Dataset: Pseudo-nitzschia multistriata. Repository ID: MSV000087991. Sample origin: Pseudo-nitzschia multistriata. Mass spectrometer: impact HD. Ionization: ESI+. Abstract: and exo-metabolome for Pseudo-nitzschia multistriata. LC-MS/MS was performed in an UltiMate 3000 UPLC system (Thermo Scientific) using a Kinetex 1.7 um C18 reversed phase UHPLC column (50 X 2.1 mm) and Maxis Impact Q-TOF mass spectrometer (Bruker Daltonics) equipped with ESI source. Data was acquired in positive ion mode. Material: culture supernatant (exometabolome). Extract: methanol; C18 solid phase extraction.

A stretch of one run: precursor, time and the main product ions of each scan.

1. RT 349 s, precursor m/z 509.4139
mzs = [99.0013, 123.0001, 124.0504, 151.1134, 169.0556, 197.0545, 233.1679, 237.0859, 253.1585, 254.1587, 265.0853, 267.0970, 295.1333, 323.1273, 369.2863, 370.2903, 471.2277, 507.2282, 507.2708, 507.3164, 507.4421, 509.4141]
intensities = [1, 1, 1, 1, 1, 1, 1, 1, 15, 2, 1, 1, 1, 1, 11, 5, 1, 1, 2, 2, 2, 100]

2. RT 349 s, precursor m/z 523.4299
mzs = [68.9956, 97.0228, 123.0032, 137.0244, 165.0616, 173.0500, 181.0547, 223.0759, 237.0858, 253.0873, 293.1560, 307.1358, 309.1205, 335.1999, 337.1458, 339.1142, 369.2910, 393.2267, 520.2656, 521.2609, 521.4166, 523.4304]
intensities = [1, 1, 2, 1, 1, 1, 2, 1, 1, 1, 1, 1, 1, 1, 1, 1, 2, 1, 2, 2, 1, 100]

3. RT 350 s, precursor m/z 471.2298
mzs = [123.0800, 124.0513, 139.0418, 142.9042, 149.0618, 151.0816, 181.0575, 209.0571, 249.0909, 251.0288, 255.1009, 267.0927, 307.0945, 311.0945, 363.1620, 385.1661, 391.2701, 392.2771, 428.2138, 469.2296, 469.3078, 471.2310]
intensities = [2, 2, 2, 17, 2, 2, 2, 3, 2, 5, 2, 2, 7, 2, 6, 3, 6, 3, 2, 4, 11, 100]

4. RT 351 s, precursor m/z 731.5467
mzs = [283.2474, 284.2504, 285.2525, 728.5805, 729.5262, 729.5764, 731.5468]
intensities = [1, 1, 1, 2, 1, 1, 100]

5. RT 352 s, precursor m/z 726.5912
mzs = [269.2290, 283.2453, 284.2502, 495.2600, 496.2638, 551.3239, 552.3293, 607.3978, 608.3920, 664.4577, 685.4380, 686.4404, 687.4511, 723.5792, 724.5800, 726.5911]
intensities = [5, 100, 18, 13, 7, 9, 8, 5, 7, 4, 72, 31, 9, 14, 11, 14]

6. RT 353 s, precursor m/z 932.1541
mzs = [117.0523, 157.0908, 175.1031, 186.0968, 233.1535, 389.2426, 447.2849, 505.3320, 563.3766, 564.3744, 621.4181, 679.4600, 680.4631, 737.5046, 795.5458, 796.5435, 853.5934, 854.5916, 911.6302, 912.6430, 929.6846, 932.1543]
intensities = [8, 4, 5, 7, 6, 7, 7, 7, 7, 3, 7, 8, 3, 8, 7, 4, 5, 3, 3, 3, 3, 100]

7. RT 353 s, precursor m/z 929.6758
mzs = [115.0368, 117.0526, 157.0728, 157.0910, 175.1040, 186.0969, 215.1206, 233.1530, 244.1449, 389.2408, 447.2868, 505.3312, 563.3735, 621.4165, 679.4621, 680.4661, 737.5035, 795.5513, 796.5532, 853.5892, 911.6342, 929.6810]
intensities = [35, 75, 33, 42, 100, 67, 29, 46, 32, 43, 68, 60, 69, 67, 78, 27, 66, 63, 30, 62, 29, 29]

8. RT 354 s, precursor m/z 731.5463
mzs = [179.0372, 195.0706, 197.0502, 255.1038, 278.1573, 280.1502, 329.1425, 371.1505, 527.3508, 528.3705, 539.2855, 545.3441, 572.3412, 633.4581, 687.4426, 697.5507, 728.4709, 728.5726, 729.4097, 729.4514, 729.5362, 731.5482]
intensities = [4, 4, 10, 4, 4, 4, 5, 5, 9, 5, 4, 4, 5, 4, 12, 4, 5, 27, 7, 12, 52, 100]

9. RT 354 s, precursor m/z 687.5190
mzs = [283.2445, 684.5524, 685.4392, 685.5040, 685.5430, 687.5191]
intensities = [1, 2, 9, 2, 1, 100]

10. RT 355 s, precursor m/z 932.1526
mzs = [117.0523, 157.0901, 175.1038, 186.0975, 215.1209, 233.1526, 389.2407, 447.2866, 505.3318, 563.3718, 621.4178, 622.4195, 679.4588, 680.4664, 737.5043, 738.5129, 795.5515, 796.5551, 853.5934, 911.6370, 912.6376, 932.1537]
intensities = [6, 4, 5, 4, 4, 4, 5, 6, 5, 4, 5, 2, 8, 3, 6, 3, 6, 2, 5, 2, 3, 100]

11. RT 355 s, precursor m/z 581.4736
mzs = [193.0566, 457.3426, 501.3727, 502.3753, 578.4810, 579.4681, 579.4906, 581.4734]
intensities = [1, 2, 19, 6, 1, 1, 2, 100]

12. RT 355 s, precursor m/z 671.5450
mzs = [123.0044, 193.0531, 209.0533, 237.0876, 255.1012, 293.1262, 309.1467, 311.1325, 329.1423, 414.1678, 457.3421, 501.3693, 589.4269, 590.4266, 655.3083, 667.5499, 668.5521, 669.3319, 669.3890, 669.4424, 669.5261, 671.5440]
intensities = [2, 1, 2, 2, 1, 1, 1, 1, 2, 1, 1, 2, 8, 3, 1, 1, 7, 1, 1, 3, 7, 100]

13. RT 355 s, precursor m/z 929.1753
mzs = [99.0396, 115.0373, 117.0525, 157.0719, 157.0898, 175.1038, 186.0973, 215.1239, 233.1530, 389.2436, 447.2883, 505.3305, 563.3755, 621.4206, 622.4177, 679.4620, 680.4655, 737.5050, 738.5080, 795.5466, 853.5898, 911.6318]
intensities = [37, 36, 93, 40, 41, 100, 72, 30, 70, 54, 70, 53, 58, 76, 38, 83, 33, 86, 28, 73, 67, 42]

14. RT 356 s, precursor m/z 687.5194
mzs = [284.2549, 589.4273, 590.4329, 603.3143, 684.5498, 685.4349, 685.5584, 687.5187]
intensities = [1, 2, 1, 1, 5, 13, 2, 100]

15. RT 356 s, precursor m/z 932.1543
mzs = [99.0368, 117.0519, 157.0911, 175.1018, 186.0968, 206.1145, 215.1212, 233.1522, 389.2427, 447.2857, 505.3292, 563.3785, 621.4191, 679.4560, 680.4694, 737.5052, 738.5128, 795.5458, 796.5541, 853.5940, 911.6334, 932.1535]
intensities = [3, 5, 3, 4, 4, 2, 4, 4, 4, 7, 7, 6, 9, 5, 3, 6, 3, 6, 2, 5, 3, 100]

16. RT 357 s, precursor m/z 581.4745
mzs = [501.3716, 502.3746, 578.4810, 579.4562, 579.4910, 581.4738]
intensities = [100, 27, 7, 6, 7, 80]

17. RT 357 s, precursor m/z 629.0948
mzs = [117.0521, 123.0034, 233.1529, 237.0877, 313.1833, 380.2378, 389.2402, 409.2602, 438.2824, 438.7869, 447.2858, 501.3731, 505.3329, 545.3962, 546.4028, 547.4045, 563.3677, 621.4222, 626.5002, 627.4550, 627.5171, 629.0968]
intensities = [25, 20, 19, 27, 19, 19, 41, 27, 18, 24, 23, 19, 26, 53, 100, 22, 19, 26, 35, 60, 47, 97]

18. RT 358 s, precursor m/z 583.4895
mzs = [501.3706, 502.3749, 503.3751, 580.5008, 581.3376, 581.4742, 583.4897]
intensities = [15, 4, 1, 1, 1, 15, 100]

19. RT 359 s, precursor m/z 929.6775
mzs = [99.0383, 117.0528, 157.0897, 175.1044, 186.0975, 215.1216, 233.1521, 302.1916, 389.2401, 447.2839, 505.3291, 563.3754, 564.3783, 621.4149, 622.4197, 679.4604, 737.5050, 738.5128, 795.5504, 796.5514, 853.5886, 911.6344]
intensities = [29, 100, 61, 66, 74, 37, 44, 30, 61, 82, 44, 60, 32, 74, 27, 72, 83, 36, 75, 38, 51, 47]

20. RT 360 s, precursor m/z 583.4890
mzs = [501.3708, 502.3762, 581.4737, 583.4888]
intensities = [2, 1, 12, 100]

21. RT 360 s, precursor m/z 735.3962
mzs = [137.0254, 195.0742, 197.0499, 255.2053, 267.1104, 269.2290, 293.1576, 325.2519, 329.1464, 349.1498, 351.1664, 365.3268, 615.4427, 633.4530, 634.4494, 635.4647, 648.3683, 732.5518, 733.3983, 733.4848, 733.5407, 735.3958]
intensities = [1, 2, 1, 1, 1, 3, 1, 1, 1, 1, 1, 1, 2, 1, 1, 2, 1, 3, 1, 1, 3, 100]

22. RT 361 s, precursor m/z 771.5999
mzs = [108.0407, 123.0032, 221.1228, 251.1030, 323.1407, 359.1367, 385.1651, 677.4828, 678.4844, 679.4854, 685.4321, 691.3829, 738.5939, 768.6487, 769.4772, 769.5790, 769.6375, 771.6004]
intensities = [4, 3, 2, 2, 2, 2, 2, 47, 14, 3, 4, 2, 3, 4, 3, 7, 7, 100]

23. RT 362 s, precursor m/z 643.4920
mzs = [123.0038, 166.0702, 179.0351, 181.0559, 197.0528, 209.0527, 237.0874, 267.2217, 319.1775, 341.1473, 496.3159, 505.3338, 531.3567, 585.4920, 607.4902, 608.4917, 639.5356, 640.5201, 640.9375, 641.3936, 641.5291, 643.4923]
intensities = [1, 1, 1, 1, 1, 1, 1, 1, 1, 1, 1, 1, 1, 1, 1, 1, 1, 12, 1, 3, 5, 100]

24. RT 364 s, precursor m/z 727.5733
mzs = [237.0899, 255.2130, 256.2169, 257.2168, 385.1743, 497.2586, 608.3984, 609.3910, 633.4570, 685.4386, 686.4407, 687.4517, 724.5995, 725.5562, 725.5944, 727.5725]
intensities = [1, 1, 2, 1, 1, 1, 1, 1, 3, 20, 9, 3, 2, 2, 3, 100]

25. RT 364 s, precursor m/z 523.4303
mzs = [121.0267, 123.0031, 165.0182, 193.0625, 197.0487, 209.0544, 221.0906, 223.0676, 235.1037, 251.1031, 253.1538, 267.1003, 279.0919, 295.1365, 323.1308, 335.1748, 493.2708, 520.2662, 521.2592, 521.3064, 521.4157, 523.4312]
intensities = [3, 3, 2, 3, 2, 5, 2, 2, 3, 3, 3, 3, 2, 4, 3, 3, 4, 3, 4, 6, 2, 100]

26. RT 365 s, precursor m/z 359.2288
mzs = [95.0423, 107.0443, 121.0627, 147.0817, 359.2285]
intensities = [4, 3, 2, 2, 100]

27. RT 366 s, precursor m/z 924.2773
mzs = [167.0251, 223.0406, 225.0215, 239.0726, 284.9927, 297.0665, 299.0457, 300.0447, 301.0435, 355.0578, 356.0584, 357.0563, 359.0173, 360.0193, 361.0157, 371.0900, 372.0913, 373.0742, 429.0817, 430.0826, 431.0801, 445.1125]
intensities = [9, 21, 9, 8, 20, 7, 46, 10, 8, 100, 32, 21, 51, 16, 12, 43, 18, 16, 38, 17, 9, 14]

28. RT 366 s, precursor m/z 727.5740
mzs = [85.0561, 117.0521, 123.0053, 685.4374, 686.4395, 687.4426, 693.5656, 724.5732, 725.5474, 726.0384, 727.5721]
intensities = [3, 3, 4, 67, 33, 9, 3, 3, 8, 4, 100]

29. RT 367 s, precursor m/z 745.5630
mzs = [83.0151, 123.0054, 155.0821, 177.0643, 193.0584, 209.0524, 222.0596, 237.0858, 251.1054, 253.0877, 269.1208, 281.2282, 282.2391, 329.1398, 351.1635, 369.1728, 427.2193, 742.5054, 742.5958, 743.3889, 743.5643, 745.5629]
intensities = [2, 2, 2, 2, 2, 2, 2, 2, 3, 2, 2, 3, 2, 2, 2, 2, 2, 2, 6, 2, 8, 100]

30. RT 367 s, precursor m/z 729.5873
mzs = [123.0048, 167.0663, 181.0516, 209.0540, 237.0909, 267.1086, 323.1313, 325.2609, 329.1491, 383.1921, 497.2767, 685.4379, 686.4421, 687.4448, 688.4552, 694.5670, 726.4601, 726.5748, 727.4647, 727.5743, 729.5879]
intensities = [1, 1, 1, 1, 1, 1, 1, 1, 1, 1, 1, 11, 8, 2, 1, 1, 1, 1, 1, 11, 100]
